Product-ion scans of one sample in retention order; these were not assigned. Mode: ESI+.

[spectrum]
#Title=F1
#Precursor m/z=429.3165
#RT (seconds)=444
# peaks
205.1321: 45
216.9148: 96
241.1214: 84
302.1245: 89
313.2489: 77
314.7333: 48
321.1361: 53
322.8371: 113
340.1656: 81
355.2258: 63
361.9487: 58
387.2675: 48
391.2896: 77
429.3167: 999

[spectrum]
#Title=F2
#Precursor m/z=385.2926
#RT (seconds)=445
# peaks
194.1934: 62
248.0067: 46
287.3051: 59
303.1489: 106
325.3281: 54
385.2933: 999

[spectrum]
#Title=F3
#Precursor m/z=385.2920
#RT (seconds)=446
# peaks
178.9427: 129
239.1500: 151
247.0653: 122
248.8271: 91
273.8649: 109
280.1987: 151
282.2770: 106
300.2869: 67
310.0368: 93
331.0867: 95
369.2433: 129
383.3271: 128
385.2889: 999

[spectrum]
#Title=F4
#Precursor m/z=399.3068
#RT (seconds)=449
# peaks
195.0592: 98
202.9577: 110
215.0931: 79
217.1182: 105
230.0680: 88
247.0850: 65
249.1255: 200
256.0142: 122
285.1024: 73
322.0270: 86
357.2530: 50
394.0861: 68
397.2411: 107
399.3124: 999

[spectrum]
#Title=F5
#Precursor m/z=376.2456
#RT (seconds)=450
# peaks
204.0998: 320
205.0947: 97
213.0351: 64
264.1185: 537
265.1155: 108
266.1345: 101
279.1453: 57
316.2199: 372
323.1890: 30
326.2298: 76
332.1879: 90
376.2421: 999

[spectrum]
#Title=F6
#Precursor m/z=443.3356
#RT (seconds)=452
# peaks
165.0850: 49
206.1991: 60
207.1063: 64
212.1417: 47
214.1319: 75
284.2252: 48
285.2193: 58
303.0725: 61
322.1397: 45
338.9592: 60
340.3159: 142
359.2636: 40
373.2348: 47
443.3334: 999

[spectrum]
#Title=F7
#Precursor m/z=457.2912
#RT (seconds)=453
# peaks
175.1473: 102
187.1508: 104
211.1445: 85
213.1624: 87
224.1225: 65
237.2015: 97
255.1765: 52
265.0952: 75
266.1243: 115
275.1966: 70
378.3646: 41
393.3190: 100
457.2929: 999

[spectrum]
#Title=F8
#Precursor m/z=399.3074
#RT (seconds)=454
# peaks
194.8691: 33
274.9760: 44
286.1038: 56
313.2057: 37
349.2368: 32
379.3150: 44
397.2835: 36
399.3104: 999

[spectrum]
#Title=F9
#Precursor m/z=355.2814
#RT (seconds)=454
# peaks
254.1308: 116
273.7440: 42
282.1863: 105
310.2157: 80
329.1950: 69
337.2083: 63
340.2198: 79
341.1508: 123
349.2271: 140
355.2802: 999

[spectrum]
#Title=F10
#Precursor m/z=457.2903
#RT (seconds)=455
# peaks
190.1239: 93
207.1198: 119
257.1348: 93
265.1950: 134
313.8347: 93
338.2066: 94
340.3174: 95
364.1488: 88
411.3080: 93
414.3423: 140
428.1686: 102
439.3554: 129
455.3026: 101
457.2895: 999

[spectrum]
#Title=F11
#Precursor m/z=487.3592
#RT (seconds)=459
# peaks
231.1330: 55
235.1297: 85
241.0740: 82
241.1581: 119
250.8011: 54
283.1604: 98
288.1299: 82
297.3393: 66
331.0658: 64
337.3323: 77
390.9326: 76
412.2249: 90
485.3661: 75
487.3601: 999

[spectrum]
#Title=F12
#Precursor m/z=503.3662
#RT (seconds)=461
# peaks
171.1226: 855
189.1242: 945
192.8589: 999
213.0832: 495
282.1612: 819
311.1290: 900
314.9938: 513
370.0410: 666
395.3535: 783
421.0002: 567
426.1180: 684
465.0443: 675
467.3023: 585
501.2995: 738

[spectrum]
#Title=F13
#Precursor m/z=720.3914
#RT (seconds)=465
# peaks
201.1681: 114
213.1458: 98
224.1333: 101
287.1860: 120
406.2265: 178
578.5134: 133
597.0257: 98
600.3450: 372
609.2673: 130
660.3840: 519
683.4003: 286
701.4173: 126
702.3921: 122
720.3889: 999

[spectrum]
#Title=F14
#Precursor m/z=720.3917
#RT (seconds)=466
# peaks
237.1157: 148
247.1098: 142
346.1976: 286
385.0687: 159
507.2752: 188
527.2146: 160
577.5157: 156
600.3624: 137
660.3766: 381
661.3849: 207
662.3836: 168
683.4194: 157
684.4036: 159
720.3994: 999

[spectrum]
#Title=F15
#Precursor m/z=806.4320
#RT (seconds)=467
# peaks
256.9583: 219
288.1709: 119
304.7798: 117
313.1983: 104
325.2813: 122
432.2482: 120
445.2796: 110
462.2514: 104
542.3557: 125
579.3546: 117
686.3801: 198
746.4071: 185
747.4069: 104
806.4266: 999

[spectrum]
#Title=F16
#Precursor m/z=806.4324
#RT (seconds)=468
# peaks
183.1263: 194
184.0739: 201
250.1431: 194
255.9381: 226
285.1827: 181
316.7802: 175
373.2253: 184
390.2285: 380
450.0862: 186
506.2365: 203
634.3118: 207
687.4312: 207
746.4073: 425
806.4329: 999

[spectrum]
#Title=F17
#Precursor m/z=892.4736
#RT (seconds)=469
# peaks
290.8481: 148
320.2148: 204
361.9788: 171
375.2417: 157
411.9095: 150
424.2349: 152
439.2253: 217
441.2544: 148
458.2549: 224
564.8120: 155
772.4425: 162
832.4365: 162
833.4308: 152
892.4665: 999

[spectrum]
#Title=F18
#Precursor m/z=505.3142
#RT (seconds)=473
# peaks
215.1771: 128
226.9397: 90
275.2783: 133
277.1330: 160
381.0905: 147
388.2682: 160
397.2949: 99
419.2025: 103
419.2818: 103
429.0717: 87
474.4463: 92
487.5042: 110
503.3087: 131
505.3098: 999

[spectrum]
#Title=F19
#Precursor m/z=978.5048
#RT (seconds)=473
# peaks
337.2697: 168
353.1603: 139
365.2318: 140
382.2451: 159
503.3432: 212
556.7253: 130
605.3258: 132
626.9987: 146
697.4475: 147
725.3531: 149
743.1312: 147
861.3380: 171
862.4471: 166
978.4956: 999

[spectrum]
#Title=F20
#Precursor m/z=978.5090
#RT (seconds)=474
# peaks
216.1135: 149
343.1157: 122
424.2461: 126
529.3388: 123
541.3472: 132
575.4910: 119
606.2811: 141
656.2289: 126
728.3256: 129
805.4932: 136
875.0776: 150
918.4644: 259
919.4971: 216
978.4989: 999

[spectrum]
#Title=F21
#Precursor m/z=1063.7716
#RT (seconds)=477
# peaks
183.1055: 481
211.1509: 549
292.2188: 481
325.2666: 486
332.2630: 460
336.7101: 450
354.0958: 513
451.2597: 941
491.2832: 999
505.2648: 476
510.3075: 523
516.2111: 492
531.7156: 596
801.2585: 701

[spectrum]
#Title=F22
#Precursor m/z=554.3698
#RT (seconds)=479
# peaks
200.0216: 41
209.1175: 46
255.1609: 59
330.2424: 43
331.2113: 73
340.3219: 102
341.3150: 71
351.1104: 45
389.2451: 72
445.2679: 44
448.3040: 42
505.3256: 92
531.1525: 69
554.3686: 999

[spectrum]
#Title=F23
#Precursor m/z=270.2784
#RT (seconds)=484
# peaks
184.0939: 135
199.1462: 155
252.2675: 127
255.1525: 104
268.2165: 162
270.2761: 999

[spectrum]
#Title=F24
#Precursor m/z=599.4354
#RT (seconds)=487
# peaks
265.1501: 58
275.1297: 73
294.1280: 56
319.1944: 501
320.1995: 114
321.2378: 64
337.2065: 999
338.2102: 489
339.2440: 74
355.2126: 180
368.2043: 66
481.2626: 55
510.3748: 59
543.2966: 55

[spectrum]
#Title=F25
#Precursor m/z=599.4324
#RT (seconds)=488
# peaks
245.1347: 69
247.1359: 69
265.1364: 112
266.1484: 120
294.2163: 81
304.1923: 75
317.2198: 97
319.1948: 113
337.2033: 999
338.2142: 176
339.2168: 69
341.2115: 89
355.2215: 231
359.1824: 73

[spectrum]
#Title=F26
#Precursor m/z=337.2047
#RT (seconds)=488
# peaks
195.9485: 110
224.1426: 226
225.0455: 177
256.2610: 432
265.0837: 110
281.1476: 156
294.3126: 69
316.3456: 50
319.1938: 712
320.1927: 239
321.1626: 64
321.2310: 85
337.2034: 999

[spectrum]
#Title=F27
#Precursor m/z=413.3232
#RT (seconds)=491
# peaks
171.0616: 76
245.0952: 55
325.2290: 67
357.1494: 58
387.2501: 100
401.2784: 74
413.3210: 999

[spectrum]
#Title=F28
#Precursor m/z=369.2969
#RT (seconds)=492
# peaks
174.1380: 180
189.1625: 120
219.1768: 334
220.1731: 107
249.1443: 91
285.3211: 178
308.1118: 111
369.2962: 999

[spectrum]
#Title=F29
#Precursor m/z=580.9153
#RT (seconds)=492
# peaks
190.1214: 491
205.1595: 421
272.1571: 350
301.1645: 377
328.1892: 386
421.2498: 346
430.2755: 421
447.2900: 999
467.3937: 447
475.4897: 504
484.3495: 386
487.3776: 377
505.3270: 403
563.3723: 841

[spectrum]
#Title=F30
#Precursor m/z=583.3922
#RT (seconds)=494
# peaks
234.1554: 149
239.1335: 136
247.1283: 124
275.1701: 99
291.1204: 111
324.1669: 146
371.2467: 124
413.2155: 99
434.9810: 99
437.2905: 177
445.2741: 132
505.3426: 96
563.3688: 145
583.3889: 999

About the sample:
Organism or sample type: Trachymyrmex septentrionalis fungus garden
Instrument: maXis
Method: C18 reversed phase, ESI, maXis Q-TOF
Material: fungus garden
Extract: dichloromethane/methanol
Title: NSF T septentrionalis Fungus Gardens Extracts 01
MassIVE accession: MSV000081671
